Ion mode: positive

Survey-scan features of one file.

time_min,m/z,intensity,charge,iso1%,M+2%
6.86,118.084,2.0e0,-,-,-
6.87,154.997,1.7e1,-,-,-
6.87,112.956,9.1e0,-,-,-
6.88,242.887,4.1e0,-,-,-
6.88,101.003,3.0e0,-,-,-
6.89,165.989,4.4e0,-,-,-
6.92,111.519,1.2e1,-,-,-
6.93,169.979,2.1e1,-,-,-
6.93,129.949,4.1e0,-,-,-
6.93,143.040,4.1e0,-,-,-
6.94,115.964,1.0e1,-,-,-
6.94,101.065,2.0e0,-,-,-
6.95,171.994,1.3e1,-,-,-
6.96,145.941,1.8e1,-,-,-
6.96,599.298,1.1e1,-,-,-
6.96,112.968,1.1e1,-,-,-
6.96,124.961,6.1e0,-,-,-
6.97,102.087,6.1e0,-,-,-
6.97,144.979,5.1e0,-,-,-
6.97,413.260,4.1e0,-,-,-
6.98,159.968,1.5e1,-,-,-
6.98,111.985,2.5e1,-,-,-
6.98,154.993,1.9e1,-,-,-
6.98,201.008,8.1e0,-,-,-
6.98,137.961,4.1e0,-,-,-
6.98,146.971,3.0e0,-,-,-
6.99,126.955,7.4e0,-,-,-
6.99,113.091,2.0e0,-,-,-
7.01,155.997,6.1e0,-,-,-
7.01,146.992,4.1e0,-,-,-
7.01,160.954,3.0e0,-,-,-
7.02,100.013,5.1e0,-,-,-
7.02,101.504,5.1e0,-,-,-
7.03,557.169,6.1e0,-,-,-
7.04,112.963,2.0e1,-,-,-
7.04,114.972,1.4e1,-,-,-
7.04,113.017,7.1e0,-,-,-
7.04,617.293,3.0e0,-,-,-
7.04,239.900,2.0e0,-,-,-
7.05,110.524,5.1e0,-,-,-
7.05,213.902,4.1e0,-,-,-
7.07,169.978,1.6e1,-,-,-
7.08,171.995,1.7e1,-,-,-
7.08,184.985,1.3e1,-,-,-
7.11,112.959,1.2e1,-,-,-
7.11,112.520,6.8e0,-,-,-
7.12,383.163,3.2e1,-,-,-
7.12,114.968,1.2e1,-,-,-
7.12,100.017,3.1e0,-,-,-
7.13,182.980,1.6e1,-,-,-
7.13,102.091,9.1e0,-,-,-
7.14,307.093,2.2e1,-,-,-
7.14,130.011,6.4e0,-,-,-
7.15,266.063,3.0e1,-,-,-
7.15,115.964,1.3e1,-,-,-
7.15,101.510,3.0e0,-,-,-
7.15,294.214,2.2e1,-,-,-
7.15,149.136,1.7e1,-,-,-
7.15,352.236,1.3e1,-,-,-
7.15,196.141,4.1e0,-,-,-
7.16,159.119,8.1e0,-,-,-
7.16,133.106,6.3e0,-,-,-
7.17,107.071,3.0e0,-,-,-
7.18,169.981,2.0e1,-,-,-
7.19,156.964,1.5e1,-,-,-
7.19,102.133,4.1e0,-,-,-
7.20,241.887,1.7e1,-,-,-
7.20,126.958,8.1e0,-,-,-
7.20,147.974,6.1e0,-,-,-
7.20,116.976,4.1e0,-,-,-
7.20,101.506,3.0e0,-,-,-
7.20,433.214,2.0e0,-,-,-
7.20,145.936,1.6e1,-,-,-
7.20,153.010,3.0e0,-,-,-
7.21,102.091,1.2e1,-,-,-
7.21,424.196,3.0e0,-,-,-
7.22,158.005,1.7e1,-,-,-
7.22,114.973,1.0e1,-,-,-
7.22,126.958,8.1e0,-,-,-
7.22,142.991,3.9e0,-,-,-
7.24,303.889,9.1e0,-,-,-
7.24,165.992,5.1e0,-,-,-
7.24,270.879,3.0e0,-,-,-
7.25,184.985,1.9e1,-,-,-
7.25,156.969,1.4e1,-,-,-
7.25,243.892,4.1e0,-,-,-
7.26,159.970,1.4e1,-,-,-
7.26,145.937,9.1e0,-,-,-
7.26,190.945,2.0e0,-,-,-
7.26,102.010,5.1e0,-,-,-
7.27,112.987,4.3e0,-,-,-
7.27,102.130,4.1e0,-,-,-
7.27,170.096,3.0e0,-,-,-
7.28,111.988,1.5e1,-,-,-
7.28,144.987,5.1e0,-,-,-
7.28,102.510,5.1e0,-,-,-
7.28,113.015,4.1e0,-,-,-
7.28,151.950,2.0e0,-,-,-
7.29,140.969,7.1e0,-,-,-
7.29,149.950,6.7e0,-,-,-
7.30,112.019,3.1e1,-,-,-
7.31,527.151,2.8e1,-,-,-
7.31,100.013,6.1e0,-,-,-
7.31,188.969,4.4e0,-,-,-
7.31,243.889,4.1e0,-,-,-
7.31,238.943,2.0e0,-,-,-
7.31,139.988,1.3e1,-,-,-
7.31,102.033,8.4e0,-,-,-
7.32,115.962,1.8e1,-,-,-
7.33,102.093,6.1e0,-,-,-
7.34,100.508,2.2e1,-,-,-
7.34,259.891,5.3e0,-,-,-
7.36,138.972,7.1e0,-,-,-
7.36,100.008,4.1e0,-,-,-
7.36,114.014,3.5e0,-,-,-
7.37,110.518,6.1e0,-,-,-
7.37,111.983,2.7e1,-,-,-
7.39,117.968,7.1e0,-,-,-
7.41,102.126,3.0e0,-,-,-
7.42,187.949,4.1e0,-,-,-
7.43,114.970,1.7e1,-,-,-
7.43,130.012,1.6e1,-,-,-
7.43,159.966,1.5e1,-,-,-
7.43,199.992,9.1e0,-,-,-
7.44,165.994,5.1e0,-,-,-
7.45,111.981,2.8e1,-,-,-
7.45,171.997,1.4e1,-,-,-
7.45,110.522,3.0e0,-,-,-
7.47,117.966,7.2e0,-,-,-
7.48,139.027,4.1e0,-,-,-
7.48,127.965,4.1e0,-,-,-
7.49,115.962,1.8e1,-,-,-
7.49,158.005,1.7e1,-,-,-
7.49,241.884,1.4e1,-,-,-
7.49,100.962,3.0e0,-,-,-
7.50,110.019,3.0e1,-,-,-
7.50,178.999,2.0e0,-,-,-
7.51,236.943,9.1e0,-,-,-
7.51,102.015,6.1e0,-,-,-
7.51,126.964,5.1e0,-,-,-
7.52,156.966,1.5e1,-,-,-
7.53,169.979,2.2e1,-,-,-
7.53,111.521,9.1e0,-,-,-
7.53,101.013,4.1e0,-,-,-
7.53,112.952,9.1e0,-,-,-
7.54,135.120,8.1e0,-,-,-
7.54,129.959,3.0e0,-,-,-
7.55,426.181,1.1e1,-,-,-
7.55,384.147,6.1e0,-,-,-
7.56,165.131,2.2e1,-,-,-
7.56,296.232,1.8e1,-,-,-
7.56,102.096,7.1e0,-,-,-
7.57,385.169,3.0e1,-,-,-
7.57,115.966,2.1e1,-,-,-
7.57,114.009,4.1e0,-,-,-
7.57,101.511,4.1e0,-,-,-
7.58,111.989,2.3e1,-,-,-
7.58,149.136,2.1e1,-,-,-
7.58,267.072,1.4e1,-,-,-
7.58,109.020,4.1e0,-,-,-
7.58,121.099,3.0e0,-,-,-
7.59,147.119,1.7e1,-,-,-
7.59,612.296,1.1e1,-,-,-
7.59,196.137,8.1e0,-,-,-
7.59,102.505,3.0e0,-,-,-
7.59,156.970,1.7e1,-,-,-
7.59,715.409,1.3e1,-,-,-
7.60,100.511,1.8e1,-,-,-
7.60,113.016,8.1e0,-,-,-
7.61,253.086,6.7e0,-,-,-
7.62,241.881,1.6e1,-,-,-
7.62,159.966,1.6e1,-,-,-
7.62,140.999,9.1e0,-,-,-
7.63,714.416,1.3e1,-,-,-
7.63,143.964,9.1e0,-,-,-
7.63,102.031,8.1e0,-,-,-
7.63,431.019,3.0e0,-,-,-
7.64,100.509,1.9e1,-,-,-
7.64,105.070,4.4e0,-,-,-
7.64,386.007,3.0e0,-,-,-
7.65,598.315,3.1e1,-,-,-
7.65,601.331,1.2e1,-,-,-
7.65,119.088,1.2e1,-,-,-
7.66,182.986,2.3e1,-,-,-
7.66,621.920,6.1e0,-,-,-
7.66,141.092,4.1e0,-,-,-
7.67,271.084,3.2e1,-,-,-
7.67,385.181,1.7e1,-,-,-
7.67,167.148,7.3e0,-,-,-
7.68,114.972,9.5e0,-,-,-
7.69,169.977,1.7e1,-,-,-
7.69,121.105,9.0e0,-,-,-
7.69,109.101,7.1e0,-,-,-
7.70,101.005,4.1e0,-,-,-
7.71,102.086,5.4e0,-,-,-
7.71,165.120,5.1e0,-,-,-
7.72,215.169,4.1e0,-,-,-
7.72,272.104,3.0e0,-,-,-
7.73,130.007,1.1e1,-,-,-
7.74,112.518,9.7e0,-,-,-
